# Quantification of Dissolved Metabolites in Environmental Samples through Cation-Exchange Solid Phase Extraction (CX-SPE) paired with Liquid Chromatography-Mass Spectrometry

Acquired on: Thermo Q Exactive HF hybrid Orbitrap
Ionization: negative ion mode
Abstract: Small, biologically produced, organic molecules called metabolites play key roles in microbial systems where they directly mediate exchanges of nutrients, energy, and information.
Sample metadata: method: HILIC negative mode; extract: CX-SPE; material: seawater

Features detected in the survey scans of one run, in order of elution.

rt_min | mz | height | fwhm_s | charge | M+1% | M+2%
18.17 | 197.083 | 3.7e4 | 31 | - | - | -
18.19 | 158.016 | 4.0e4 | 72 | - | - | -
18.21 | 220.084 | 4.5e4 | 29 | - | - | -
18.22 | 104.024 | 9.1e4 | 19 | - | - | -
18.22 | 79.956 | 4.0e4 | 67 | - | - | -
18.26 | 115.039 | 1.0e5 | 109 | - | - | -
18.26 | 352.863 | 4.1e4 | 27 | - | - | -
18.29 | 114.935 | 8.4e4 | 9 | - | - | -
18.31 | 61.027 | 5.7e4 | 32 | - | - | -
18.31 | 92.013 | 3.5e4 | 4 | - | - | -
18.32 | 147.030 | 6.6e4 | 6 | - | - | -
18.32 | 215.094 | 4.5e4 | 31 | - | - | -
18.32 | 227.087 | 4.5e4 | 9 | - | - | -
18.34 | 138.987 | 3.8e4 | 39 | - | - | -
18.34 | 123.030 | 3.6e4 | 57 | - | - | -
18.35 | 141.000 | 1.3e5 | 45 | - | - | -
18.35 | 173.035 | 5.1e4 | 11 | - | - | -
18.35 | 61.004 | 4.1e4 | 12 | - | - | -
18.37 | 240.089 | 4.5e4 | 16 | - | - | -
18.37 | 190.062 | 4.5e4 | 22 | - | - | -
18.39 | 196.976 | 5.1e4 | 9 | - | - | -
18.40 | 114.935 | 8.2e4 | 7 | - | - | -
18.42 | 125.899 | 5.5e4 | 42 | - | - | -
18.45 | 155.036 | 4.5e4 | 12 | - | - | -
18.47 | 159.030 | 7.7e4 | 38 | - | - | -
18.47 | 188.094 | 4.4e4 | 92 | - | - | -
18.49 | 157.011 | 6.6e4 | 31 | - | - | -
18.49 | 220.084 | 3.7e4 | 21 | - | - | -
18.52 | 114.935 | 6.7e4 | 7 | - | - | -
18.54 | 246.898 | 4.3e4 | 32 | - | - | -
18.54 | 139.014 | 3.6e4 | 23 | - | - | -
18.57 | 61.017 | 1.2e5 | 14 | - | - | -
18.60 | 139.006 | 6.7e4 | 52 | - | - | -
18.60 | 153.066 | 3.7e4 | 22 | - | - | -
18.60 | 267.100 | 3.6e4 | 14 | - | - | -
18.62 | 160.062 | 8.0e4 | 9 | - | - | -
18.62 | 241.085 | 5.3e4 | 13 | - | - | -
18.62 | 131.043 | 4.3e4 | 66 | - | - | -
18.62 | 93.020 | 3.7e4 | 23 | - | - | -
18.62 | 158.055 | 3.6e4 | 51 | - | - | -
18.62 | 96.019 | 3.6e4 | 11 | - | - | -
18.63 | 61.998 | 7.1e4 | 42 | - | - | -
18.63 | 174.078 | 6.9e4 | 19 | - | - | -
18.63 | 61.027 | 6.8e4 | 25 | - | - | -
18.63 | 94.040 | 5.5e4 | 13 | - | - | -
18.65 | 61.116 | 1.6e5 | 10 | - | - | -
18.65 | 61.004 | 8.0e4 | 21 | - | - | -
18.65 | 212.016 | 6.1e4 | 18 | - | - | -
18.65 | 144.020 | 3.7e4 | 8 | - | - | -
18.67 | 114.935 | 7.3e4 | 15 | - | - | -
18.67 | 230.069 | 4.3e4 | 113 | - | - | -
18.68 | 157.011 | 7.6e4 | 18 | - | - | -
18.70 | 141.000 | 1.3e5 | 36 | - | - | -
18.70 | 212.019 | 6.4e4 | 18 | - | - | -
18.72 | 227.093 | 4.9e4 | 5 | - | - | -
18.73 | 92.050 | 2.0e5 | 387 | - | - | -
18.73 | 204.913 | 8.1e4 | 267 | - | - | -
18.73 | 206.068 | 3.6e4 | 21 | - | - | -
18.75 | 426.861 | 4.3e4 | 89 | - | - | -
18.75 | 113.023 | 4.0e4 | 21 | - | - | -
18.77 | 256.086 | 4.1e4 | 32 | - | - | -
18.77 | 234.933 | 3.7e4 | 25 | - | - | -
18.78 | 227.090 | 6.0e4 | 78 | - | - | -
18.83 | 253.084 | 3.6e4 | 7 | - | - | -
18.88 | 212.017 | 6.1e4 | 8 | - | - | -
18.90 | 144.020 | 3.9e4 | 28 | - | - | -
18.93 | 119.024 | 1.7e5 | 27 | - | - | -
18.93 | 117.020 | 7.5e4 | 8 | - | - | -
18.93 | 151.070 | 4.6e4 | 45 | - | - | -
18.93 | 244.084 | 4.5e4 | 24 | - | - | -
18.93 | 267.101 | 4.2e4 | 23 | - | - | -
18.93 | 181.073 | 4.1e4 | 44 | - | - | -
18.93 | 223.073 | 4.1e4 | 19 | - | - | -
18.93 | 126.019 | 3.9e4 | 32 | - | - | -
18.93 | 136.014 | 3.8e4 | 28 | - | - | -
18.93 | 224.094 | 3.7e4 | 92 | - | - | -
18.93 | 187.081 | 3.6e4 | 12 | - | - | -
18.93 | 122.054 | 3.5e4 | 32 | - | - | -
18.95 | 214.082 | 1.9e5 | 6 | - | - | -
18.95 | 116.024 | 1.8e5 | 33 | - | - | -
18.95 | 148.062 | 4.6e4 | 50 | - | - | -
18.95 | 176.065 | 3.8e4 | 34 | - | - | -
18.95 | 118.004 | 3.5e4 | 20 | - | - | -
18.95 | 210.932 | 3.5e4 | 12 | - | - | -
18.96 | 97.040 | 2.7e5 | 30 | - | - | -
18.96 | 114.019 | 1.5e5 | 46 | - | - | -
18.96 | 84.027 | 8.1e4 | 42 | - | - | -
18.96 | 157.011 | 6.9e4 | 41 | - | - | -
18.96 | 137.071 | 4.6e4 | 22 | - | - | -
18.96 | 61.008 | 4.6e4 | 32 | - | - | -
18.96 | 189.041 | 4.1e4 | 10 | - | - | -
18.96 | 124.059 | 3.8e4 | 9 | - | - | -
18.96 | 257.116 | 3.6e4 | 23 | - | - | -
18.98 | 96.044 | 3.8e4 | 23 | - | - | -
18.99 | 137.940 | 1.2e5 | 31 | - | - | -
18.99 | 180.041 | 4.3e4 | 13 | - | - | -
19.03 | 61.017 | 7.3e4 | 8 | - | - | -
19.04 | 127.014 | 5.1e4 | 34 | - | - | -
19.04 | 163.051 | 4.2e4 | 14 | - | - | -
19.06 | 127.050 | 1.1e5 | 46 | - | - | -
19.06 | 137.046 | 8.9e4 | 49 | - | - | -
19.06 | 227.089 | 5.9e4 | 62 | - | - | -
19.06 | 125.071 | 4.7e4 | 33 | - | - | -
19.06 | 215.094 | 4.6e4 | 42 | - | - | -
19.06 | 178.073 | 4.2e4 | 49 | - | - | -
19.06 | 164.057 | 3.7e4 | 29 | - | - | -
19.08 | 61.017 | 1.3e5 | 9 | - | - | -
19.08 | 260.874 | 3.6e4 | 17 | - | - | -
19.11 | 197.083 | 3.5e4 | 13 | - | - | -
19.17 | 238.109 | 4.5e4 | 45 | - | - | -
19.17 | 118.951 | 3.9e4 | 27 | - | - | -
19.19 | 135.038 | 4.9e4 | 4 | - | - | -
19.19 | 61.003 | 4.9e4 | 5 | - | - | -
19.21 | 96.969 | 1.5e5 | 392 | - | - | -
19.31 | 166.957 | 2.1e5 | 374 | - | - | -
19.36 | 93.019 | 7.0e4 | 11 | - | - | -
19.36 | 212.878 | 6.6e4 | 16 | - | - | -
19.36 | 211.276 | 5.9e4 | 17 | - | - | -
19.36 | 215.068 | 4.8e4 | 180 | - | - | -
19.36 | 223.073 | 4.4e4 | 20 | - | - | -
19.37 | 93.034 | 1.8e5 | 161 | - | - | -
19.37 | 144.975 | 1.6e5 | 202 | - | - | -
19.37 | 212.132 | 7.1e4 | 27 | - | - | -
19.37 | 328.880 | 5.8e4 | 5 | - | - | -
19.37 | 347.887 | 5.0e4 | 35 | - | - | -
19.37 | 98.965 | 4.0e4 | 9 | - | - | -
19.39 | 132.020 | 7.8e4 | 19 | - | - | -
19.39 | 212.018 | 7.7e4 | 46 | - | - | -
19.39 | 237.090 | 6.2e4 | 17 | - | - | -
19.39 | 416.843 | 6.1e4 | 11 | - | - | -
19.39 | 158.055 | 5.5e4 | 12 | - | - | -
19.39 | 206.068 | 4.3e4 | 7 | - | - | -
19.39 | 111.008 | 4.0e4 | 44 | - | - | -
19.39 | 218.105 | 3.9e4 | 34 | - | - | -
19.39 | 79.956 | 3.9e4 | 17 | - | - | -
19.39 | 163.051 | 3.8e4 | 20 | - | - | -
19.39 | 230.068 | 3.7e4 | 11 | - | - | -
19.40 | 134.071 | 1.5e5 | 41 | - | - | -
19.40 | 112.985 | 9.4e4 | 107 | - | - | -
19.40 | 61.036 | 7.0e4 | 55 | - | - | -
19.40 | 227.092 | 5.8e4 | 40 | - | - | -
19.40 | 225.004 | 5.1e4 | 9 | - | - | -
19.40 | 107.060 | 4.2e4 | 4 | - | - | -
19.40 | 224.094 | 4.2e4 | 16 | - | - | -
19.40 | 68.024 | 3.9e4 | 15 | - | - | -
19.40 | 111.038 | 3.7e4 | 17 | - | - | -
19.42 | 99.008 | 4.2e4 | 26 | - | - | -
19.42 | 170.028 | 4.1e4 | 24 | - | - | -
19.44 | 158.126 | 3.6e4 | 11 | - | - | -
19.45 | 138.019 | 9.1e4 | 138 | - | - | -
19.45 | 174.954 | 8.3e4 | 141 | - | - | -
19.45 | 114.935 | 7.8e4 | 16 | - | - | -
19.45 | 160.070 | 4.3e4 | 89 | - | - | -
19.45 | 394.852 | 3.8e4 | 9 | - | - | -
19.47 | 112.998 | 5.8e4 | 31 | - | - | -
19.49 | 125.899 | 6.0e4 | 57 | - | - | -
19.49 | 257.116 | 4.1e4 | 11 | - | - | -
19.49 | 197.083 | 4.0e4 | 17 | - | - | -
19.50 | 94.004 | 1.1e5 | 11 | - | - | -
19.50 | 87.008 | 1.1e5 | 125 | - | - | -
19.50 | 96.019 | 4.4e4 | 57 | - | - | -
19.52 | 139.006 | 8.2e4 | 111 | - | - | -
19.52 | 239.105 | 5.9e4 | 13 | - | - | -
19.53 | 61.027 | 7.2e4 | 42 | - | - | -
19.53 | 201.089 | 3.9e4 | 46 | - | - | -
19.57 | 61.004 | 4.9e4 | 17 | - | - | -
19.57 | 244.976 | 3.7e4 | 12 | - | - | -
19.57 | 124.014 | 3.5e4 | 10 | - | - | -
19.57 | 138.940 | 3.5e4 | 12 | - | - | -
19.58 | 370.864 | 7.3e4 | 26 | - | - | -
19.58 | 78.958 | 4.7e4 | 108 | - | - | -
19.58 | 138.987 | 3.7e4 | 14 | - | - | -
19.60 | 141.000 | 1.5e5 | 61 | - | - | -
19.60 | 61.998 | 7.9e4 | 138 | - | - | -
19.60 | 117.020 | 7.6e4 | 14 | - | - | -
19.60 | 228.070 | 6.7e4 | 87 | - | - | -
19.60 | 181.052 | 4.1e4 | 18 | - | - | -
19.62 | 162.078 | 8.3e4 | 14 | - | - | -
19.62 | 115.050 | 7.3e4 | 20 | - | - | -
19.62 | 241.085 | 6.5e4 | 13 | - | - | -
19.62 | 189.041 | 5.8e4 | 15 | - | - | -
19.62 | 195.052 | 4.8e4 | 35 | - | - | -
19.62 | 119.043 | 4.1e4 | 37 | - | - | -
19.62 | 126.066 | 4.0e4 | 20 | - | - | -
19.62 | 170.996 | 3.8e4 | 50 | - | - | -
19.62 | 121.003 | 3.6e4 | 31 | - | - | -
19.62 | 253.085 | 3.6e4 | 6 | - | - | -
19.62 | 282.112 | 3.5e4 | 12 | - | - | -
19.63 | 61.116 | 1.5e5 | 12 | - | - | -
19.67 | 149.071 | 3.7e4 | 30 | - | - | -
19.68 | 187.081 | 4.1e4 | 15 | - | - | -
19.68 | 192.089 | 3.9e4 | 34 | - | - | -
19.68 | 267.101 | 3.8e4 | 15 | - | - | -
19.68 | 179.093 | 3.8e4 | 15 | - | - | -
19.68 | 197.083 | 3.7e4 | 20 | - | - | -
19.70 | 128.034 | 8.1e4 | 123 | - | - | -
19.70 | 204.989 | 5.9e4 | 17 | - | - | -
19.70 | 82.960 | 4.3e4 | 13 | - | - | -
19.70 | 170.028 | 3.7e4 | 88 | - | - | -
19.71 | 180.926 | 5.3e4 | 36 | - | - | -
